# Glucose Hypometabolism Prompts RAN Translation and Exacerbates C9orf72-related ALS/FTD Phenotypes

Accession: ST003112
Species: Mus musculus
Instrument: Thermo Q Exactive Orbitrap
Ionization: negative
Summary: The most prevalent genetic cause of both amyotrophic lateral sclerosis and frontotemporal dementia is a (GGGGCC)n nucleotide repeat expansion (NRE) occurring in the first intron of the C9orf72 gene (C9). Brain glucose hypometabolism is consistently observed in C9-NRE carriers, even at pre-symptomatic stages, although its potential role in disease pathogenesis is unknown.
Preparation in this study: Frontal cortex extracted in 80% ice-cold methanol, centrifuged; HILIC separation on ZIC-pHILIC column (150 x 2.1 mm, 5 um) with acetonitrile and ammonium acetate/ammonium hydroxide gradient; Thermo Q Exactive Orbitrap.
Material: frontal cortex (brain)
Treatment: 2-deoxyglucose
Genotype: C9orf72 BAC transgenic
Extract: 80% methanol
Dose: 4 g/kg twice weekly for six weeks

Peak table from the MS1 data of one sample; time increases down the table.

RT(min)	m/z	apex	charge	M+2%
8.91	342.142	5.6e4	-	-
8.91	181.017	3.3e4	-	-
8.91	187.047	3.3e4	-	-
8.91	384.050	3.0e4	-	-
8.91	317.995	2.9e4	-	-
8.93	200.067	2.1e5	-	-
8.93	193.035	6.9e4	-	-
8.93	392.094	3.0e4	-	-
8.95	247.057	9.1e4	-	-
8.95	311.062	7.0e4	-	-
8.95	331.067	6.3e4	-	-
8.95	101.035	5.5e4	-	-
8.95	209.012	4.5e4	-	-
8.97	203.019	3.3e5	1	-
8.97	137.035	2.6e5	1	-
8.97	359.038	2.2e5	1	-
8.97	221.089	1.8e5	-	-
8.97	228.000	1.7e5	-	-
8.97	347.097	1.3e5	-	-
8.97	163.061	1.2e5	-	-
8.97	350.109	1.1e5	-	-
8.97	161.068	9.0e4	-	-
8.97	202.012	7.6e4	-	-
8.97	197.045	7.0e4	-	-
8.97	376.065	6.5e4	-	-
8.97	207.073	5.6e4	-	-
8.97	401.057	4.4e4	-	-
8.97	116.928	4.1e4	-	-
8.97	112.012	3.6e4	-	-
8.97	390.981	3.0e4	-	-
8.97	182.057	3.0e4	-	-
8.97	139.007	2.9e4	-	-
8.99	189.004	2.5e5	1	8
8.99	383.046	2.4e5	-	-
8.99	358.987	2.1e5	1	-
8.99	208.934	1.8e5	-	-
8.99	267.025	9.4e4	-	-
8.99	210.931	6.9e4	-	-
8.99	381.031	6.6e4	-	-
8.99	168.078	6.2e4	-	-
